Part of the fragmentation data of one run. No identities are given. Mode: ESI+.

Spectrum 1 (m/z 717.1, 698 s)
strong (>30%): 217.4 313.6 455.8 456.8
medium (5-30%): 95.2 97.2 107.2 125.2 143.2 173.5 173.5 239.5 314.6 539.8 682.1 717.1
weak (<5%): 137.3 218.4 313.6 443.6 473.9

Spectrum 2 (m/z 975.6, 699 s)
strong (>30%): 173.5 619.1 620.1 782.3 944.5
medium (5-30%): 120.7 132.9 151.0 161.0 178.5 210.3 269.3 288.5 311.8 313.6 335.7 528.8 567.8 615.2 781.3 814.4 943.5

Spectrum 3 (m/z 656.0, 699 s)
strong (>30%): 313.6 483.8
medium (5-30%): 81.2 83.2 95.2 97.2 125.2 189.3 227.4 239.5 314.6 331.6 484.9 656.0
weak (<5%): 85.2 123.2 146.8 146.9 155.4 171.3

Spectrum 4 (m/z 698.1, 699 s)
strong (>30%): 173.5 313.6 429.6 455.8 510.8 511.8
medium (5-30%): 90.8 125.2 152.2 239.5 275.2 293.5 309.2 331.6 367.4 416.4 430.6 463.1 499.8 509.8 536.4 600.0

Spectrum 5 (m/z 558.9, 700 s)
strong (>30%): 262.4 558.9
medium (5-30%): 173.5 176.3 217.3 218.3 220.3 263.4
weak (<5%): 114.2 173.5 202.3

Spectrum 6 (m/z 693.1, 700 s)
strong (>30%): 173.5 245.4 325.6 495.8 496.8
medium (5-30%): 95.2 125.2 155.3 184.3 189.3 213.3 223.4 251.4 326.6 693.1
weak (<5%): 111.2 121.2 141.3 182.9 252.5 509.8 618.1

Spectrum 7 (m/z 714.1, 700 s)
strong (>30%): 714.1
medium (5-30%): 443.6 511.8 512.8
weak (<5%): 83.0 84.6 90.2 95.7 103.6 146.8 146.8 146.9 146.9 173.5 191.5 209.3 275.5 313.6 317.7 437.5 444.6 582.7

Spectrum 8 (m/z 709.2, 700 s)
strong (>30%): 259.4 309.6 493.8
medium (5-30%): 81.2 95.2 125.2 173.5 173.5 189.3 203.3 217.4 227.4 235.4 245.4 260.4 310.6 441.6 479.8 494.8 509.8 511.9 547.8

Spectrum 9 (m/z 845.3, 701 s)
strong (>30%): 313.6 314.6
medium (5-30%): 137.2 150.0 173.3 173.5 173.6 173.6 183.4 191.6 229.3 235.3 314.1 355.6 365.3 485.8 485.8 486.8 834.8 845.4
weak (<5%): 135.8 151.6

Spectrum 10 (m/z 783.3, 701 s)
strong (>30%): 621.1 622.1 783.3
medium (5-30%): 290.5 308.5 313.6 382.6
weak (<5%): 291.5 314.6 364.6

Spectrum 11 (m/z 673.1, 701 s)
strong (>30%): 313.6 314.6 331.6 332.6
medium (5-30%): 81.2 83.2 85.1 91.1 95.2 109.2 127.2 145.2 163.2 173.5 239.5 240.5 315.6 333.6 484.9
weak (<5%): 85.2 476.8 485.9

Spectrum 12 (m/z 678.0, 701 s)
strong (>30%): 678.0
medium (5-30%): 173.5 515.8
weak (<5%): 147.8 173.5 195.2 217.2 327.6 421.5 480.8 481.8 482.9 483.9 484.9 502.0 505.9 506.9 516.8

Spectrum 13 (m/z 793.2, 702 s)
strong (>30%): 155.2 173.5 793.3
medium (5-30%): 111.5 137.3 137.9 145.6 151.0 169.0 190.3 241.3 259.4 277.7 304.4 327.5 345.5 402.5 422.7 432.8 477.8 567.1 723.5

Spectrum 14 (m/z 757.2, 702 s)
strong (>30%): 137.2 239.4 257.4 313.6 495.9 496.9 704.1
medium (5-30%): 95.2 119.2 137.2 155.3 165.3 183.3 240.4 314.6 415.7 447.7 465.6 559.9 705.1 722.1 757.2

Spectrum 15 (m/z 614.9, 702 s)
strong (>30%): 279.5 353.6 579.9
medium (5-30%): 95.2 153.3 261.5 280.5 354.6 580.9
weak (<5%): 81.2 89.1 107.2 121.2 135.3 173.5 233.5 251.5 371.6 415.7

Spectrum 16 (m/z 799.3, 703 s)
strong (>30%): 619.1 620.1 781.3 782.3 799.3
medium (5-30%): 173.5 288.5 306.5 313.6 380.6
weak (<5%): 173.5 362.6 637.1 638.1

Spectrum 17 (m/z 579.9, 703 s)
strong (>30%): 153.3 279.5 353.6 579.9
medium (5-30%): 81.2 85.1 95.2 107.2 109.1 109.2 121.2 135.3 173.5 173.5 233.5 251.5 261.5 280.5 301.4 354.6 536.9 579.9

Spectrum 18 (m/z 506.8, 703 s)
strong (>30%): 217.4 235.4
medium (5-30%): 81.2 95.2 109.2 121.2 123.2 127.2 133.2 135.3 146.8 146.9 161.3 195.2 218.4 236.4 309.5 327.6 328.6 506.8
weak (<5%): 146.8 506.9

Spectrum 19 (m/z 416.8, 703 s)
strong (>30%): 136.2 416.8
medium (5-30%): 137.3 173.5 283.5 297.6 416.8
weak (<5%): 139.3

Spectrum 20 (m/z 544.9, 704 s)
strong (>30%): 262.4 544.9
medium (5-30%): 173.5 176.3 183.3 202.3 217.3 218.3 220.3 234.4 263.4
weak (<5%): 95.2 125.2 173.5 251.5 276.4 545.0

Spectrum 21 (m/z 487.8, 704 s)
strong (>30%): 487.8
medium (5-30%): 173.5 487.8
weak (<5%): 79.5 87.4 88.3 104.0 109.2 151.3 236.3 270.7

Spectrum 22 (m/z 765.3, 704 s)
strong (>30%): 509.8 603.1 765.3
medium (5-30%): 173.5 173.5 290.5 311.6 313.6 497.7 604.1 644.9 700.6 716.7 748.1
weak (<5%): 85.1 85.1 139.1 195.1 199.2 271.6 411.1 422.3

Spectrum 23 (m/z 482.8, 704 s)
strong (>30%): 285.5 303.6
medium (5-30%): 71.2 81.2 89.1 95.2 97.2 109.2 123.2 125.2 133.2 173.5 211.4 283.5 286.5 304.6
weak (<5%): 482.9

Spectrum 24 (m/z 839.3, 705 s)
strong (>30%): 243.4 311.6 479.8 480.8
medium (5-30%): 123.2 141.2 151.2 169.3 173.5 173.5 187.3 244.4 312.6 498.8
weak (<5%): 237.5 341.2 393.8 420.9 435.7 511.8 810.9 839.4

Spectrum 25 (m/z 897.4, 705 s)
strong (>30%): 173.5 245.4 301.5 311.6 312.6 537.9 538.9 539.9
medium (5-30%): 121.2 135.3 139.2 163.3 227.4 246.4 302.5 303.5 313.6 331.6 401.4 465.8 602.0 709.0

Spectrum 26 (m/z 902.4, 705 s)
strong (>30%): 173.5 902.4
medium (5-30%): 100.4 163.5 173.5 189.4 205.0 215.4 292.7 313.6 315.5 541.7 658.0 659.0 830.2 902.5
weak (<5%): 100.4 101.3 116.6 121.0 121.5 138.3

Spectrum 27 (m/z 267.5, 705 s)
strong (>30%): 67.1 71.2 81.2 95.2 119.2 125.2 155.3 233.4 251.4
medium (5-30%): 57.1 93.2 97.2 99.2 107.2 121.2 135.3 146.8 146.9 155.0 227.8
weak (<5%): 146.8

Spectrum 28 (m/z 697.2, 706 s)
strong (>30%): 204.3 534.9 536.0 697.2
medium (5-30%): 173.5 296.5 313.6 314.6
weak (<5%): 205.3 222.4 278.5 297.5 509.8

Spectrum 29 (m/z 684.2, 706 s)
strong (>30%): 137.2 416.7
medium (5-30%): 109.2 138.2 163.3 173.5 173.5 173.5 173.5 188.8 337.1 405.7 406.7 407.8 415.7 511.8 525.8
weak (<5%): 83.9 89.4 95.2 191.1 283.8

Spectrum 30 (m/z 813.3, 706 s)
strong (>30%): 217.4 311.6 453.8 454.8
medium (5-30%): 125.2 173.5 218.4 237.5 312.6 379.7
weak (<5%): 97.2 135.3 219.4 471.8 598.0 599.0

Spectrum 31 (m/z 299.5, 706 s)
strong (>30%): 249.4 267.5
medium (5-30%): 57.1 67.1 71.2 81.2 85.1 95.2 99.2 123.2 137.2 173.5 173.5 281.5
weak (<5%): 173.6 258.5

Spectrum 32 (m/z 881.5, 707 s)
strong (>30%): 94.2 881.5
medium (5-30%): 146.8 146.9 173.5 227.4 313.6 314.6 351.6 590.1
weak (<5%): 95.2 113.1 127.3 130.2 146.9 151.3 346.1 456.1 509.1 748.6

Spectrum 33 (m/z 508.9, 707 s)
strong (>30%): 219.4 237.5 311.6 329.6
medium (5-30%): 81.2 83.2 95.2 121.2 123.2 135.3 149.3 220.4 238.5 255.5 312.6 330.6
weak (<5%): 473.8

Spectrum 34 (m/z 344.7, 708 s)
strong (>30%): 344.7
medium (5-30%): 71.2 97.2 99.2 107.2 125.2 173.5 185.3 203.3 277.5 309.5
weak (<5%): 61.1 69.1 81.2 83.2 135.2 151.3 153.2 291.5 327.4

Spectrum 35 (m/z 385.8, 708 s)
strong (>30%): 324.6
medium (5-30%): 325.7 385.8
weak (<5%): 385.7

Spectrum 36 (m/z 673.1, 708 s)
strong (>30%): 483.8 484.9
medium (5-30%): 95.2 97.2 125.2 173.5 189.3 227.4 239.5 313.6 331.6 673.2
weak (<5%): 81.2 83.2 171.3

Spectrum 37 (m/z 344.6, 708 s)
strong (>30%): 203.3 344.7
medium (5-30%): 71.2 83.2 97.2 99.2 107.2 125.2 135.2 153.2 185.3 277.5 291.5 309.5
weak (<5%): 69.1 109.2 151.3 173.5 327.4

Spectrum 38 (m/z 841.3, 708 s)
strong (>30%): 227.4 245.4 246.4 311.6 312.6 481.8 482.8 483.8
medium (5-30%): 97.2 125.2 171.3 173.5 189.3 190.3 228.4 247.4 313.6
weak (<5%): 229.4 500.9

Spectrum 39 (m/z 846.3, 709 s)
strong (>30%): 173.5 659.0 660.0
medium (5-30%): 94.1 94.3 267.7 267.7 311.6 313.6 365.5 405.5 430.6 432.7 458.2 488.8 496.8 591.8 592.8 593.8 658.0 685.1 686.1

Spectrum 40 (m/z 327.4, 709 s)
strong (>30%): 327.4
medium (5-30%): 152.2 153.2 173.5 173.5 233.3 251.3 327.7
weak (<5%): 67.1 81.2 95.1 95.2 105.1 109.2 149.3 171.3 215.2 228.3 229.3 240.0 287.2 327.6

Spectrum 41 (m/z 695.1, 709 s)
strong (>30%): 227.4 245.4 327.6 497.8 498.8
medium (5-30%): 81.2 95.2 97.2 125.2 171.3 173.5 189.3 217.4 228.4 235.4 246.4 253.5 328.6
weak (<5%): 114.9 146.9 664.1 695.2

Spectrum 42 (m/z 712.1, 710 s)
strong (>30%): 712.1
medium (5-30%): 137.2 173.5 443.6 509.8 712.2
weak (<5%): 109.2 173.5 259.4 260.4 291.5 311.6 312.6 415.7 415.7 416.7 444.6 496.9 510.8 514.9 532.9 550.8

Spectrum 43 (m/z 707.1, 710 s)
strong (>30%): 259.4 325.6 509.9 510.9
medium (5-30%): 81.2 95.2 109.2 125.2 141.2 153.3 155.3 173.5 203.3 227.4 243.4 251.4 326.6 477.8 495.8
weak (<5%): 97.2 478.8 707.1

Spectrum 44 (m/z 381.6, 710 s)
strong (>30%): 381.6
medium (5-30%): 69.1 81.2 83.2 95.2 97.2 359.4 381.6
weak (<5%): 109.2 115.2 133.2 146.8 146.8 146.9 147.3 173.5 245.5 263.5 327.6 363.6 381.7 381.8

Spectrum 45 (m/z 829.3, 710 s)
strong (>30%): 313.6
medium (5-30%): 173.5 314.6 469.8 475.8 476.8
weak (<5%): 632.0 633.0 829.4

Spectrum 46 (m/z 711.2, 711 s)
strong (>30%): 137.2 259.4 311.6 443.6 495.9 509.8 549.8
medium (5-30%): 95.2 125.2 189.3 203.3 227.4 291.5 312.6 329.6 415.7 415.7 481.8 496.9 513.9 548.8 549.9

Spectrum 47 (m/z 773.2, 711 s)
strong (>30%): 173.5 547.0 548.0 773.2
medium (5-30%): 173.5 216.4 234.4 308.5 313.6 413.7 414.7 534.7 773.3
weak (<5%): 175.2 197.7 198.9 244.2 245.4 250.5 362.9 534.7 660.6

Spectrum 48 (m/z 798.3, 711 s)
strong (>30%): 173.5 313.6 572.0 573.0 798.3
medium (5-30%): 130.4 143.2 163.7 216.0 247.3 276.5 281.4 299.4 311.6 341.9 439.7 537.9 541.0 569.9 601.0 619.1 637.1

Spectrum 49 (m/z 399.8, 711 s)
strong (>30%): 296.6
medium (5-30%): 251.5 297.6 359.6 399.6 399.7
weak (<5%): 95.2 146.9 173.5 335.6 350.6

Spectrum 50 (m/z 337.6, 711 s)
strong (>30%): 273.5
medium (5-30%): 81.2 93.2 105.2 119.2 133.2 161.3 173.5 173.5 230.6 245.4 274.5 305.5 337.5
weak (<5%): 86.9 87.9 90.1 95.2 109.2 134.9

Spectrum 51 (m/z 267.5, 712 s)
strong (>30%): 99.1
medium (5-30%): 151.3 155.2 173.5 207.4 226.4 267.5
weak (<5%): 81.2 95.2 173.5 173.6 235.4 249.4

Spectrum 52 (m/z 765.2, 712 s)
strong (>30%): 283.4 301.5 309.5 327.6 535.9 536.9 568.0 765.3
medium (5-30%): 135.3 146.8 146.9 171.2 173.5 180.0 191.3 207.4 277.8 310.6 441.7 497.7 718.8 765.2

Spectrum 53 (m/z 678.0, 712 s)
strong (>30%): 678.0
medium (5-30%): 515.8
weak (<5%): 516.8 677.9 677.9 678.2 678.2

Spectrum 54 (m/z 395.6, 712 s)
strong (>30%): 89.1 145.3 251.3
medium (5-30%): 73.1 101.2 395.6
weak (<5%): 83.2 130.2 173.5 252.3 277.3 395.7

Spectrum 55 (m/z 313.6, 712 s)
strong (>30%): 313.6
medium (5-30%): 67.1 69.1 71.2 81.2 83.2 85.2 95.2 109.2 123.2
weak (<5%): 89.1 97.0 97.2 101.9 146.8 173.5 239.5 250.9 257.5 257.8 263.5 313.7

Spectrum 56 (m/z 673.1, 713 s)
strong (>30%): 313.6 331.6
medium (5-30%): 85.1 91.1 95.2 127.2 145.2 163.2 239.5 314.6 332.6
weak (<5%): 81.2 83.2 97.1 109.2 123.2 173.5 240.5

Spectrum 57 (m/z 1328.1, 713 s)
strong (>30%): 173.5 239.5 313.6 314.6 331.6 332.6
medium (5-30%): 123.2 145.2 163.2 173.6 180.6 239.0 240.5 275.9 315.6 333.6 433.2 500.2 639.8 642.8 729.4 809.3

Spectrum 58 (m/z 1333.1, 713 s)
strong (>30%): 678.0 679.0
medium (5-30%): 173.5 173.5 515.8 516.8
weak (<5%): 371.4 416.0 436.4 439.1 568.9 680.1 1106.3

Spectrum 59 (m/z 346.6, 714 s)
strong (>30%): 251.4 346.7
medium (5-30%): 81.2 95.2 109.2 153.2 173.5 201.4 219.4 252.5 265.4 279.5 297.5
weak (<5%): 121.2 123.2 146.8 305.6 346.6

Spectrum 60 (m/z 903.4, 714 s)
strong (>30%): 173.5 305.5 313.6 543.9 544.9
medium (5-30%): 167.3 168.3 192.4 192.9 209.6 292.4 304.4 314.6 365.1 373.0 409.3 412.6 513.8 714.7 798.4 903.4 903.5

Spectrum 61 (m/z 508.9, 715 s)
strong (>30%): 219.4 237.5 311.6 329.6
medium (5-30%): 81.2 83.2 95.2 121.2 123.2 135.3 149.3 220.4 238.5 255.5 312.6 330.6

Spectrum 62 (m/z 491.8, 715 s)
strong (>30%): 121.2 219.4 237.5 311.6 329.6
medium (5-30%): 81.2 83.2 95.2 97.2 109.2 123.2 135.3 149.3 238.5 255.5 312.6 491.8

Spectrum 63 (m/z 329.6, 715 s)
strong (>30%): 67.1 69.1 81.2 83.2 95.2 97.2 107.2 121.2 135.3 149.3 219.4 237.5 311.6
medium (5-30%): 93.2 109.2 123.2

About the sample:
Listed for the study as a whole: Synechococcus, environmental samples
MS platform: Orbitrap ID-X
Preparation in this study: Solid-phase extraction (PPL) of marine DOM and algal extracts; LC-MS/MS on Orbitrap ID-X, positive mode, data-dependent MS2.
Method: Orbitrap ID-X, positive mode, MS2
Material: algal extract
Extract: PPL solid-phase extraction
Study: DOM Interlab-LCMS 2021 - lab13
Accession: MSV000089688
